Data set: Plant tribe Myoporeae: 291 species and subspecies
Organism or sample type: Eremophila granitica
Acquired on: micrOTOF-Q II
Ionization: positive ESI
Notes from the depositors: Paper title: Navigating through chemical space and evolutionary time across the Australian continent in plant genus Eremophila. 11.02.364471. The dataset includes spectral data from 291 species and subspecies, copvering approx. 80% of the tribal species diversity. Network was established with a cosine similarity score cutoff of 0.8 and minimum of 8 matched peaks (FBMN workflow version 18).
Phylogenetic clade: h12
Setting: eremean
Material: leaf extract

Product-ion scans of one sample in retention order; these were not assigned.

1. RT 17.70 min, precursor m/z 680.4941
(121.101 m/z, 34),(165.095 m/z, 33),(169.125 m/z, 40),(307.228 m/z, 209),(308.228 m/z, 51),(321.241 m/z, 46),(325.236 m/z, 93),(339.253 m/z, 999),(340.253 m/z, 294),(341.281 m/z, 47)

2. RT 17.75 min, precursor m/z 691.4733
(303.230 m/z, 188),(319.224 m/z, 320),(321.244 m/z, 221),(325.278 m/z, 117),(335.216 m/z, 245),(339.255 m/z, 999),(340.256 m/z, 354),(351.213 m/z, 108),(353.232 m/z, 224),(673.444 m/z, 118)

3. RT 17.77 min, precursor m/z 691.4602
(303.231 m/z, 178),(317.198 m/z, 105),(319.227 m/z, 256),(321.241 m/z, 247),(335.217 m/z, 165),(339.253 m/z, 999),(340.257 m/z, 222),(353.239 m/z, 170),(655.487 m/z, 99),(673.456 m/z, 107)

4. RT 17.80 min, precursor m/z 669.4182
(271.197 m/z, 94),(281.188 m/z, 65),(289.221 m/z, 63),(299.199 m/z, 117),(299.250 m/z, 73),(317.210 m/z, 999),(318.221 m/z, 168),(333.198 m/z, 82),(335.217 m/z, 303),(337.287 m/z, 69)

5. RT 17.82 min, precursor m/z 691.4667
(303.229 m/z, 173),(317.209 m/z, 91),(319.229 m/z, 301),(320.223 m/z, 81),(321.241 m/z, 320),(335.218 m/z, 119),(339.253 m/z, 999),(340.254 m/z, 208),(353.232 m/z, 201),(673.502 m/z, 156)

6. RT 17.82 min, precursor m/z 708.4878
(319.224 m/z, 181),(321.238 m/z, 99),(339.254 m/z, 999),(340.257 m/z, 178),(341.254 m/z, 72),(351.210 m/z, 57),(353.227 m/z, 119),(674.474 m/z, 69),(691.474 m/z, 124),(692.471 m/z, 85)

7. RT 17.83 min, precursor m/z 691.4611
(303.231 m/z, 176),(319.228 m/z, 385),(320.233 m/z, 126),(321.244 m/z, 423),(325.273 m/z, 143),(335.222 m/z, 100),(339.250 m/z, 999),(340.257 m/z, 260),(353.230 m/z, 165),(673.474 m/z, 128)

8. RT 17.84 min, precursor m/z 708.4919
(319.226 m/z, 340),(321.240 m/z, 200),(339.250 m/z, 999),(340.260 m/z, 343),(353.228 m/z, 148),(673.473 m/z, 135),(674.487 m/z, 93),(691.481 m/z, 298),(692.484 m/z, 77),(693.494 m/z, 124)

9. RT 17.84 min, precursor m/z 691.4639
(303.229 m/z, 271),(319.226 m/z, 373),(321.242 m/z, 266),(325.272 m/z, 80),(335.231 m/z, 87),(337.238 m/z, 81),(339.252 m/z, 999),(340.258 m/z, 240),(353.230 m/z, 197),(673.470 m/z, 121)

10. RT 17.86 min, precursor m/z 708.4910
(303.247 m/z, 85),(319.226 m/z, 257),(320.219 m/z, 129),(321.232 m/z, 115),(339.250 m/z, 999),(340.248 m/z, 159),(353.224 m/z, 226),(673.455 m/z, 119),(691.475 m/z, 276),(692.468 m/z, 84)

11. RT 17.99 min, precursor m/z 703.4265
(155.124 m/z, 92),(213.110 m/z, 82),(317.207 m/z, 581),(318.216 m/z, 142),(333.205 m/z, 197),(335.225 m/z, 132),(339.244 m/z, 74),(351.210 m/z, 146),(369.227 m/z, 999),(370.232 m/z, 123)

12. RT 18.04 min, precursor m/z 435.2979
(95.087 m/z, 217),(107.086 m/z, 258),(109.100 m/z, 219),(123.118 m/z, 332),(135.114 m/z, 269),(267.209 m/z, 181),(285.214 m/z, 294),(303.230 m/z, 999),(304.236 m/z, 241),(321.237 m/z, 333)

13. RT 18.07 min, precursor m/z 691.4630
(303.226 m/z, 209),(304.231 m/z, 77),(319.222 m/z, 349),(321.239 m/z, 362),(335.221 m/z, 114),(337.242 m/z, 74),(339.251 m/z, 999),(340.257 m/z, 273),(353.233 m/z, 141),(673.454 m/z, 124)

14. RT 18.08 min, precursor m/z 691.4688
(303.230 m/z, 223),(319.228 m/z, 249),(320.228 m/z, 96),(321.248 m/z, 234),(335.214 m/z, 103),(339.251 m/z, 999),(340.252 m/z, 211),(353.226 m/z, 216),(673.459 m/z, 137),(674.480 m/z, 109)

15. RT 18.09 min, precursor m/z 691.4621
(303.232 m/z, 200),(319.229 m/z, 354),(320.259 m/z, 99),(321.241 m/z, 239),(335.214 m/z, 159),(336.223 m/z, 79),(339.251 m/z, 999),(340.253 m/z, 218),(353.227 m/z, 216),(673.473 m/z, 161)

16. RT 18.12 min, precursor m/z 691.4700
(303.228 m/z, 227),(319.231 m/z, 310),(320.227 m/z, 123),(321.242 m/z, 317),(335.219 m/z, 137),(337.233 m/z, 103),(339.255 m/z, 999),(340.256 m/z, 225),(353.235 m/z, 208),(673.475 m/z, 197)

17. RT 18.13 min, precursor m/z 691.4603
(303.232 m/z, 200),(319.228 m/z, 378),(320.229 m/z, 109),(321.241 m/z, 261),(335.218 m/z, 181),(339.255 m/z, 999),(340.255 m/z, 246),(353.229 m/z, 244),(673.455 m/z, 153),(674.458 m/z, 78)

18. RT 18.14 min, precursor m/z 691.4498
(303.231 m/z, 249),(317.208 m/z, 105),(319.227 m/z, 334),(320.228 m/z, 86),(321.240 m/z, 270),(335.226 m/z, 121),(339.250 m/z, 999),(340.249 m/z, 255),(353.234 m/z, 204),(673.464 m/z, 152)

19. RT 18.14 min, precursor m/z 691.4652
(303.231 m/z, 245),(317.207 m/z, 102),(319.225 m/z, 396),(321.238 m/z, 248),(335.217 m/z, 103),(339.254 m/z, 999),(340.254 m/z, 332),(353.233 m/z, 206),(354.233 m/z, 85),(673.454 m/z, 108)

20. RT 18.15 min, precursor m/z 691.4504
(303.232 m/z, 189),(317.209 m/z, 99),(319.227 m/z, 275),(320.234 m/z, 88),(321.238 m/z, 369),(321.280 m/z, 157),(339.253 m/z, 999),(340.255 m/z, 297),(353.228 m/z, 182),(673.455 m/z, 74)

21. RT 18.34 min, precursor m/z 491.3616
(93.071 m/z, 150),(123.117 m/z, 89),(135.114 m/z, 164),(285.223 m/z, 134),(303.235 m/z, 493),(304.244 m/z, 106),(321.244 m/z, 363),(322.239 m/z, 202),(339.250 m/z, 999),(340.254 m/z, 240)

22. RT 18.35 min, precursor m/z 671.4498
(123.114 m/z, 56),(303.220 m/z, 53),(317.207 m/z, 82),(319.235 m/z, 221),(321.237 m/z, 56),(335.223 m/z, 206),(337.236 m/z, 999),(338.234 m/z, 227),(338.288 m/z, 79),(339.249 m/z, 108)

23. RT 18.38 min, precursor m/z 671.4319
(301.212 m/z, 52),(317.210 m/z, 147),(319.227 m/z, 106),(321.239 m/z, 53),(335.219 m/z, 132),(336.230 m/z, 80),(337.238 m/z, 999),(338.233 m/z, 166),(339.243 m/z, 103),(339.292 m/z, 68)

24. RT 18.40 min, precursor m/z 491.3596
(93.067 m/z, 244),(123.117 m/z, 148),(135.114 m/z, 237),(285.219 m/z, 193),(303.229 m/z, 370),(304.225 m/z, 135),(321.243 m/z, 575),(322.243 m/z, 164),(339.252 m/z, 999),(340.260 m/z, 247)

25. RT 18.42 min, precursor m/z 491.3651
(93.069 m/z, 197),(123.117 m/z, 217),(135.118 m/z, 147),(285.218 m/z, 226),(303.236 m/z, 668),(304.242 m/z, 121),(321.247 m/z, 455),(322.250 m/z, 152),(339.252 m/z, 999),(340.254 m/z, 250)

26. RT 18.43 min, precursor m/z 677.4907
(303.241 m/z, 165),(307.265 m/z, 97),(317.209 m/z, 208),(321.244 m/z, 176),(325.272 m/z, 142),(339.251 m/z, 999),(340.266 m/z, 219),(353.237 m/z, 111),(642.544 m/z, 110),(677.495 m/z, 108)

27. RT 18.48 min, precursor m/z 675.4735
(303.227 m/z, 97),(307.265 m/z, 43),(319.225 m/z, 82),(320.210 m/z, 51),(321.235 m/z, 189),(335.217 m/z, 49),(337.243 m/z, 151),(339.252 m/z, 999),(340.254 m/z, 232),(656.437 m/z, 41)

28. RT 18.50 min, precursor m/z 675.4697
(303.226 m/z, 118),(305.239 m/z, 58),(319.217 m/z, 59),(321.240 m/z, 140),(325.269 m/z, 95),(326.278 m/z, 49),(337.235 m/z, 228),(338.237 m/z, 90),(339.250 m/z, 999),(340.256 m/z, 157)

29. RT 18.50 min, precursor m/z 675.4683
(303.234 m/z, 60),(305.225 m/z, 34),(317.209 m/z, 36),(321.240 m/z, 150),(325.271 m/z, 70),(337.236 m/z, 222),(338.244 m/z, 40),(339.252 m/z, 999),(340.252 m/z, 167),(353.232 m/z, 36)

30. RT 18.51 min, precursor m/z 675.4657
(303.236 m/z, 71),(317.209 m/z, 52),(319.221 m/z, 84),(321.236 m/z, 140),(322.245 m/z, 63),(325.273 m/z, 59),(337.232 m/z, 243),(338.257 m/z, 51),(339.252 m/z, 999),(340.256 m/z, 239)

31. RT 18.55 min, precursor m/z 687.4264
(151.073 m/z, 143),(287.200 m/z, 98),(317.204 m/z, 119),(319.227 m/z, 355),(320.228 m/z, 153),(321.247 m/z, 141),(339.250 m/z, 999),(340.256 m/z, 189),(349.196 m/z, 107),(350.200 m/z, 110)

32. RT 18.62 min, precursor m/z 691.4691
(303.233 m/z, 67),(317.196 m/z, 68),(319.236 m/z, 68),(320.249 m/z, 60),(321.240 m/z, 144),(335.230 m/z, 53),(337.216 m/z, 57),(339.253 m/z, 999),(340.249 m/z, 85),(353.227 m/z, 170)

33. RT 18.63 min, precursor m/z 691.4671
(123.116 m/z, 24),(277.195 m/z, 26),(303.238 m/z, 71),(319.226 m/z, 75),(321.245 m/z, 124),(335.221 m/z, 61),(339.253 m/z, 999),(340.253 m/z, 103),(353.237 m/z, 191),(637.426 m/z, 23)

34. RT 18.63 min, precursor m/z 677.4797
(289.258 m/z, 55),(303.231 m/z, 76),(305.251 m/z, 94),(321.241 m/z, 135),(322.243 m/z, 107),(323.256 m/z, 69),(325.269 m/z, 161),(339.251 m/z, 999),(340.255 m/z, 251),(659.489 m/z, 57)

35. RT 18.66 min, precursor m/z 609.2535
(359.234 m/z, 915),(533.197 m/z, 999),(550.225 m/z, 881),(592.333 m/z, 846)

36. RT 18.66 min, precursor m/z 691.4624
(183.147 m/z, 33),(303.232 m/z, 71),(317.215 m/z, 40),(319.227 m/z, 34),(321.242 m/z, 127),(322.244 m/z, 32),(339.253 m/z, 999),(340.257 m/z, 147),(353.234 m/z, 346),(354.235 m/z, 52)

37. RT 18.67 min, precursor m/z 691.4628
(303.231 m/z, 66),(304.234 m/z, 32),(319.239 m/z, 45),(321.239 m/z, 102),(335.224 m/z, 52),(337.224 m/z, 28),(339.252 m/z, 999),(340.248 m/z, 89),(353.230 m/z, 279),(354.232 m/z, 77)

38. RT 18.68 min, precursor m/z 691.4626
(303.237 m/z, 91),(317.210 m/z, 66),(319.246 m/z, 68),(321.239 m/z, 154),(335.211 m/z, 100),(339.254 m/z, 999),(339.368 m/z, 48),(340.251 m/z, 156),(353.231 m/z, 451),(354.233 m/z, 78)

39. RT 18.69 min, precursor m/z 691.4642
(303.230 m/z, 82),(317.214 m/z, 39),(319.244 m/z, 40),(321.237 m/z, 137),(335.221 m/z, 68),(339.251 m/z, 999),(340.256 m/z, 176),(353.230 m/z, 295),(354.232 m/z, 92),(354.288 m/z, 39)

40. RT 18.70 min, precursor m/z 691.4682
(301.214 m/z, 46),(303.228 m/z, 118),(319.232 m/z, 105),(321.241 m/z, 162),(322.246 m/z, 55),(335.218 m/z, 68),(339.251 m/z, 999),(340.254 m/z, 166),(353.231 m/z, 368),(354.240 m/z, 137)

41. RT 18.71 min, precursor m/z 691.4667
(299.193 m/z, 59),(303.236 m/z, 93),(317.211 m/z, 83),(319.231 m/z, 88),(321.242 m/z, 123),(335.219 m/z, 106),(339.253 m/z, 999),(340.256 m/z, 152),(353.233 m/z, 444),(354.227 m/z, 108)

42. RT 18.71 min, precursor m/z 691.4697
(121.100 m/z, 68),(303.229 m/z, 88),(317.208 m/z, 91),(319.225 m/z, 140),(321.242 m/z, 133),(335.219 m/z, 115),(339.252 m/z, 999),(340.257 m/z, 195),(353.227 m/z, 505),(354.240 m/z, 120)

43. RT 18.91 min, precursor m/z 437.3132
(95.085 m/z, 224),(109.104 m/z, 160),(121.101 m/z, 178),(123.117 m/z, 448),(133.098 m/z, 156),(149.128 m/z, 144),(285.222 m/z, 242),(303.230 m/z, 999),(304.234 m/z, 259),(321.243 m/z, 255)

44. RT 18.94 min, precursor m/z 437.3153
(81.070 m/z, 212),(95.086 m/z, 235),(109.099 m/z, 283),(121.099 m/z, 266),(123.119 m/z, 345),(133.101 m/z, 210),(257.225 m/z, 267),(285.220 m/z, 422),(303.228 m/z, 999),(304.234 m/z, 341)

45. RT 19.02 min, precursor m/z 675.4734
(273.221 m/z, 130),(301.214 m/z, 448),(303.230 m/z, 438),(319.227 m/z, 463),(321.241 m/z, 999),(322.243 m/z, 219),(325.276 m/z, 228),(337.230 m/z, 135),(339.249 m/z, 464),(659.489 m/z, 195)

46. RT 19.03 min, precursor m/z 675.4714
(301.214 m/z, 460),(302.219 m/z, 114),(303.230 m/z, 389),(319.227 m/z, 433),(320.226 m/z, 118),(321.243 m/z, 999),(322.243 m/z, 146),(325.271 m/z, 110),(339.253 m/z, 471),(659.472 m/z, 145)

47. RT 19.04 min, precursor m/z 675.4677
(301.218 m/z, 428),(302.220 m/z, 135),(303.227 m/z, 464),(319.227 m/z, 450),(321.241 m/z, 999),(322.243 m/z, 232),(325.271 m/z, 141),(339.250 m/z, 459),(657.469 m/z, 131),(659.479 m/z, 146)

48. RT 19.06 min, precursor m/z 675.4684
(273.216 m/z, 124),(301.217 m/z, 591),(302.220 m/z, 223),(303.231 m/z, 435),(319.225 m/z, 500),(320.230 m/z, 138),(321.241 m/z, 999),(322.245 m/z, 267),(339.251 m/z, 529),(657.461 m/z, 137)

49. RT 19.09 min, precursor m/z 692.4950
(301.214 m/z, 242),(303.230 m/z, 168),(319.225 m/z, 296),(321.239 m/z, 517),(322.249 m/z, 118),(339.252 m/z, 999),(340.250 m/z, 131),(639.451 m/z, 100),(657.464 m/z, 170),(658.483 m/z, 122)

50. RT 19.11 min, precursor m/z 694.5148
(301.276 m/z, 43),(302.220 m/z, 42),(303.233 m/z, 78),(319.230 m/z, 72),(320.236 m/z, 87),(321.250 m/z, 193),(322.248 m/z, 72),(339.255 m/z, 999),(340.253 m/z, 266),(676.476 m/z, 46)

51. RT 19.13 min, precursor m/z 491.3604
(109.103 m/z, 290),(123.116 m/z, 294),(153.124 m/z, 115),(267.206 m/z, 117),(285.220 m/z, 373),(303.232 m/z, 991),(304.235 m/z, 261),(321.240 m/z, 999),(322.240 m/z, 117),(339.250 m/z, 532)

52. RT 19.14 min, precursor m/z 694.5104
(139.114 m/z, 49),(301.208 m/z, 44),(301.257 m/z, 64),(303.229 m/z, 113),(319.221 m/z, 67),(320.223 m/z, 44),(321.242 m/z, 182),(339.251 m/z, 999),(340.254 m/z, 390),(341.251 m/z, 67)

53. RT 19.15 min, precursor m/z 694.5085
(139.128 m/z, 31),(267.229 m/z, 26),(302.209 m/z, 60),(303.225 m/z, 64),(321.247 m/z, 135),(322.232 m/z, 45),(339.251 m/z, 999),(340.256 m/z, 242),(340.370 m/z, 23),(347.211 m/z, 27)

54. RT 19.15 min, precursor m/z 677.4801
(285.222 m/z, 46),(301.223 m/z, 108),(303.232 m/z, 106),(304.232 m/z, 53),(320.227 m/z, 56),(321.243 m/z, 278),(322.240 m/z, 64),(325.273 m/z, 65),(339.252 m/z, 999),(340.257 m/z, 163)

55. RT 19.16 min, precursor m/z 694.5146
(165.126 m/z, 35),(223.206 m/z, 26),(303.232 m/z, 48),(304.220 m/z, 31),(321.246 m/z, 115),(322.251 m/z, 52),(322.305 m/z, 23),(339.252 m/z, 999),(340.257 m/z, 199),(340.343 m/z, 45)

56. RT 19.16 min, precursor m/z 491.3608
(109.100 m/z, 206),(123.114 m/z, 292),(267.207 m/z, 184),(285.219 m/z, 408),(303.232 m/z, 999),(304.234 m/z, 199),(321.240 m/z, 941),(322.243 m/z, 193),(339.252 m/z, 978),(340.255 m/z, 148)

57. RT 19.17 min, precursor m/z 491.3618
(109.100 m/z, 251),(123.115 m/z, 267),(135.116 m/z, 102),(285.219 m/z, 296),(303.231 m/z, 989),(304.230 m/z, 208),(321.242 m/z, 999),(322.247 m/z, 215),(339.252 m/z, 788),(340.259 m/z, 231)

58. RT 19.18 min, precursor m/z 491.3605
(109.100 m/z, 230),(123.119 m/z, 308),(135.117 m/z, 136),(285.218 m/z, 318),(303.233 m/z, 953),(304.239 m/z, 196),(321.244 m/z, 999),(322.243 m/z, 274),(339.254 m/z, 943),(340.252 m/z, 143)

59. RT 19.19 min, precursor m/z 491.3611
(109.104 m/z, 127),(123.118 m/z, 216),(267.214 m/z, 95),(285.222 m/z, 354),(303.230 m/z, 999),(304.233 m/z, 202),(321.242 m/z, 928),(322.248 m/z, 199),(339.251 m/z, 995),(340.251 m/z, 213)

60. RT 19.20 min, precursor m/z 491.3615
(109.102 m/z, 149),(123.116 m/z, 358),(267.205 m/z, 204),(285.222 m/z, 257),(303.230 m/z, 999),(304.233 m/z, 172),(321.242 m/z, 826),(322.247 m/z, 233),(339.252 m/z, 792),(340.262 m/z, 213)

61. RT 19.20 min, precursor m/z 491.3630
(109.101 m/z, 173),(123.116 m/z, 300),(257.232 m/z, 130),(285.221 m/z, 383),(303.233 m/z, 934),(304.235 m/z, 267),(321.243 m/z, 980),(322.246 m/z, 361),(339.252 m/z, 999),(340.255 m/z, 155)

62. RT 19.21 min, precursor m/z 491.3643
(123.116 m/z, 226),(153.126 m/z, 140),(275.248 m/z, 115),(285.221 m/z, 271),(303.233 m/z, 753),(304.235 m/z, 209),(321.241 m/z, 999),(322.245 m/z, 174),(339.251 m/z, 700),(340.251 m/z, 191)

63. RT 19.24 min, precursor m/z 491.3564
(109.099 m/z, 131),(123.116 m/z, 292),(267.209 m/z, 107),(285.221 m/z, 294),(303.231 m/z, 999),(304.237 m/z, 205),(321.240 m/z, 812),(322.245 m/z, 343),(339.250 m/z, 899),(340.251 m/z, 280)

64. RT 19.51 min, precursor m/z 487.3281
(107.083 m/z, 73),(109.101 m/z, 106),(119.085 m/z, 78),(121.098 m/z, 61),(123.115 m/z, 94),(273.220 m/z, 102),(289.213 m/z, 83),(299.202 m/z, 181),(317.212 m/z, 999),(318.210 m/z, 232)

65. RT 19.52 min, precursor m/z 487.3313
(109.102 m/z, 58),(135.114 m/z, 56),(253.199 m/z, 67),(271.200 m/z, 61),(273.219 m/z, 42),(281.187 m/z, 67),(299.201 m/z, 230),(317.209 m/z, 999),(318.210 m/z, 212),(469.335 m/z, 78)

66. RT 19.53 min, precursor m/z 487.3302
(107.084 m/z, 54),(109.103 m/z, 82),(135.115 m/z, 98),(147.116 m/z, 56),(253.197 m/z, 75),(271.206 m/z, 56),(299.199 m/z, 187),(317.211 m/z, 999),(318.218 m/z, 222),(335.230 m/z, 69)

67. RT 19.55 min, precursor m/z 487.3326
(109.102 m/z, 81),(147.119 m/z, 55),(191.109 m/z, 55),(271.204 m/z, 84),(273.223 m/z, 61),(299.201 m/z, 301),(317.210 m/z, 999),(318.216 m/z, 225),(469.317 m/z, 66),(470.320 m/z, 56)

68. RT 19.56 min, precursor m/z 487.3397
(107.085 m/z, 72),(109.099 m/z, 52),(135.117 m/z, 61),(255.213 m/z, 55),(281.184 m/z, 52),(299.201 m/z, 193),(300.205 m/z, 59),(317.210 m/z, 999),(318.208 m/z, 175),(335.221 m/z, 61)

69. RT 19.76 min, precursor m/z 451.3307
(85.101 m/z, 322),(123.118 m/z, 365),(135.114 m/z, 188),(149.132 m/z, 308),(257.226 m/z, 159),(267.212 m/z, 163),(285.226 m/z, 174),(303.232 m/z, 999),(304.240 m/z, 188),(321.243 m/z, 246)

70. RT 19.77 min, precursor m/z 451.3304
(85.100 m/z, 571),(107.084 m/z, 226),(123.115 m/z, 579),(133.100 m/z, 237),(149.131 m/z, 186),(267.209 m/z, 205),(285.220 m/z, 249),(303.232 m/z, 999),(304.238 m/z, 276),(321.244 m/z, 375)

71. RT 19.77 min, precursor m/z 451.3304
(85.101 m/z, 587),(95.086 m/z, 306),(109.103 m/z, 333),(121.101 m/z, 267),(123.117 m/z, 439),(267.209 m/z, 238),(285.221 m/z, 371),(303.233 m/z, 999),(304.234 m/z, 287),(321.239 m/z, 415)

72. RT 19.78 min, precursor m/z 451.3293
(85.100 m/z, 397),(95.085 m/z, 135),(109.099 m/z, 169),(123.116 m/z, 334),(149.131 m/z, 150),(267.212 m/z, 162),(285.219 m/z, 238),(303.232 m/z, 999),(304.232 m/z, 264),(321.239 m/z, 273)

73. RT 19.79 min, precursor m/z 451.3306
(81.069 m/z, 139),(85.101 m/z, 295),(95.085 m/z, 172),(109.099 m/z, 153),(121.101 m/z, 164),(123.117 m/z, 302),(285.220 m/z, 222),(303.231 m/z, 999),(304.235 m/z, 222),(321.241 m/z, 205)

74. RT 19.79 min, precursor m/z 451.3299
(85.101 m/z, 455),(95.084 m/z, 207),(109.102 m/z, 243),(123.116 m/z, 298),(149.135 m/z, 211),(267.205 m/z, 168),(285.220 m/z, 169),(303.230 m/z, 999),(304.238 m/z, 178),(321.242 m/z, 262)

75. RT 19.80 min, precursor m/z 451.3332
(85.100 m/z, 302),(95.085 m/z, 231),(107.086 m/z, 184),(121.103 m/z, 159),(123.117 m/z, 222),(149.131 m/z, 149),(285.220 m/z, 270),(303.231 m/z, 999),(304.237 m/z, 186),(321.240 m/z, 343)

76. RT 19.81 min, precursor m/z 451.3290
(85.103 m/z, 269),(95.086 m/z, 173),(107.083 m/z, 169),(121.101 m/z, 202),(123.116 m/z, 354),(247.173 m/z, 145),(285.221 m/z, 275),(303.231 m/z, 999),(304.236 m/z, 273),(321.241 m/z, 316)

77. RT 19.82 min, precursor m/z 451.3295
(85.100 m/z, 437),(95.088 m/z, 197),(107.086 m/z, 164),(109.101 m/z, 176),(121.101 m/z, 223),(123.116 m/z, 475),(285.219 m/z, 431),(303.231 m/z, 999),(304.233 m/z, 261),(321.241 m/z, 327)

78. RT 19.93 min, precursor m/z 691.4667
(199.096 m/z, 108),(285.219 m/z, 105),(303.232 m/z, 170),(319.226 m/z, 171),(321.241 m/z, 178),(335.219 m/z, 162),(339.255 m/z, 999),(340.256 m/z, 261),(353.231 m/z, 966),(354.234 m/z, 321)

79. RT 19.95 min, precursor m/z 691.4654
(303.230 m/z, 240),(304.239 m/z, 93),(317.210 m/z, 75),(319.224 m/z, 87),(321.243 m/z, 148),(335.220 m/z, 135),(339.253 m/z, 999),(340.252 m/z, 267),(353.234 m/z, 856),(354.234 m/z, 307)

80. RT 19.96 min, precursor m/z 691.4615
(303.230 m/z, 133),(317.205 m/z, 123),(319.217 m/z, 112),(321.241 m/z, 151),(335.220 m/z, 114),(339.250 m/z, 999),(340.254 m/z, 145),(353.232 m/z, 766),(354.239 m/z, 223),(674.524 m/z, 47)

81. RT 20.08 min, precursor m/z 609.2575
(301.178 m/z, 41),(531.231 m/z, 29),(549.233 m/z, 31),(577.242 m/z, 32),(591.267 m/z, 122),(592.327 m/z, 31),(609.266 m/z, 999)

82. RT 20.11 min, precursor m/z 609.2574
(173.141 m/z, 789),(193.177 m/z, 657),(528.359 m/z, 921),(549.234 m/z, 999),(577.266 m/z, 723),(591.250 m/z, 736),(592.281 m/z, 868)

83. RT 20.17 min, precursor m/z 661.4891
(271.243 m/z, 168),(301.214 m/z, 999),(307.265 m/z, 751),(308.266 m/z, 200),(319.225 m/z, 510),(320.222 m/z, 181),(625.487 m/z, 245),(626.484 m/z, 181),(643.492 m/z, 907),(644.494 m/z, 287)

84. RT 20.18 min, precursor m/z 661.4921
(283.200 m/z, 216),(289.252 m/z, 190),(301.218 m/z, 999),(302.219 m/z, 242),(307.261 m/z, 957),(308.265 m/z, 212),(319.223 m/z, 771),(625.476 m/z, 455),(643.490 m/z, 389),(644.490 m/z, 298)

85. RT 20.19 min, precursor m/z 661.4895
(289.252 m/z, 251),(301.213 m/z, 999),(302.211 m/z, 204),(307.261 m/z, 840),(308.260 m/z, 255),(319.230 m/z, 563),(625.516 m/z, 187),(626.496 m/z, 181),(643.498 m/z, 698),(644.495 m/z, 307)

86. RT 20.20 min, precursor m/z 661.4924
(283.203 m/z, 185),(289.247 m/z, 215),(301.214 m/z, 999),(307.261 m/z, 679),(308.269 m/z, 227),(319.227 m/z, 692),(320.230 m/z, 198),(625.480 m/z, 263),(643.488 m/z, 653),(644.483 m/z, 332)

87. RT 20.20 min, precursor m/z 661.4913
(273.224 m/z, 270),(283.203 m/z, 251),(301.216 m/z, 999),(307.262 m/z, 630),(308.267 m/z, 218),(319.228 m/z, 635),(625.477 m/z, 370),(626.475 m/z, 189),(643.489 m/z, 707),(644.481 m/z, 284)

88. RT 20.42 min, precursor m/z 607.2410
(409.368 m/z, 492),(547.244 m/z, 999)

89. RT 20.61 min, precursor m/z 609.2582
(175.158 m/z, 229),(361.116 m/z, 277),(531.216 m/z, 264),(559.230 m/z, 329),(591.269 m/z, 999),(592.261 m/z, 212)

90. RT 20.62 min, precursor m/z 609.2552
(407.246 m/z, 272),(408.176 m/z, 234),(439.368 m/z, 234),(531.225 m/z, 413),(550.406 m/z, 272),(577.234 m/z, 244),(591.299 m/z, 999),(592.271 m/z, 788),(592.412 m/z, 267),(593.266 m/z, 239)

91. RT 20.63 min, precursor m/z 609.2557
(178.129 m/z, 11),(531.235 m/z, 15),(532.241 m/z, 13),(559.237 m/z, 31),(577.248 m/z, 10),(581.721 m/z, 10),(591.261 m/z, 126),(592.260 m/z, 51),(593.251 m/z, 15),(609.265 m/z, 999)

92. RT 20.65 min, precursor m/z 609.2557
(531.242 m/z, 98),(532.228 m/z, 61),(550.269 m/z, 54),(559.223 m/z, 47),(559.277 m/z, 72),(560.335 m/z, 47),(591.262 m/z, 999),(592.266 m/z, 373),(592.419 m/z, 50),(593.271 m/z, 87)

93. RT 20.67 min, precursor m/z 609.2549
(531.240 m/z, 71),(532.230 m/z, 49),(549.288 m/z, 49),(550.255 m/z, 127),(559.234 m/z, 82),(583.070 m/z, 44),(591.255 m/z, 999),(592.260 m/z, 356),(593.263 m/z, 82),(604.423 m/z, 42)

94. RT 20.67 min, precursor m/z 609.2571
(531.250 m/z, 129),(549.234 m/z, 101),(559.238 m/z, 92),(560.225 m/z, 55),(578.240 m/z, 50),(591.259 m/z, 999),(592.260 m/z, 392),(593.259 m/z, 102)

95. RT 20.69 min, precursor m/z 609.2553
(531.237 m/z, 92),(532.269 m/z, 50),(549.466 m/z, 49),(550.244 m/z, 60),(559.227 m/z, 55),(591.254 m/z, 999),(592.260 m/z, 404),(593.270 m/z, 67),(604.722 m/z, 46)

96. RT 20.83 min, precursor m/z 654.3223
(274.213 m/z, 64),(315.194 m/z, 66),(335.215 m/z, 89),(581.232 m/z, 190),(581.317 m/z, 139),(637.308 m/z, 999),(637.481 m/z, 80),(638.300 m/z, 418),(638.518 m/z, 72),(639.340 m/z, 71)

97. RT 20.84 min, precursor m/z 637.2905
(337.006 m/z, 44),(393.088 m/z, 73),(525.185 m/z, 85),(525.266 m/z, 70),(526.216 m/z, 62),(526.289 m/z, 34),(581.241 m/z, 590),(582.260 m/z, 199),(582.336 m/z, 71),(637.298 m/z, 999)

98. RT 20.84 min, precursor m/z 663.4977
(289.226 m/z, 37),(289.253 m/z, 57),(307.276 m/z, 48),(308.261 m/z, 37),(325.272 m/z, 999),(326.276 m/z, 179),(327.276 m/z, 33),(339.253 m/z, 220),(340.249 m/z, 53)

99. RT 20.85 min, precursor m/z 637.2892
(301.171 m/z, 75),(393.086 m/z, 161),(525.177 m/z, 84),(526.237 m/z, 74),(581.242 m/z, 999),(582.250 m/z, 254),(582.331 m/z, 150),(632.813 m/z, 66)

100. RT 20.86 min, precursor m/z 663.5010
(123.115 m/z, 62),(289.264 m/z, 65),(290.276 m/z, 61),(303.233 m/z, 58),(307.258 m/z, 52),(321.237 m/z, 152),(325.273 m/z, 999),(326.278 m/z, 320),(339.247 m/z, 207),(340.242 m/z, 53)
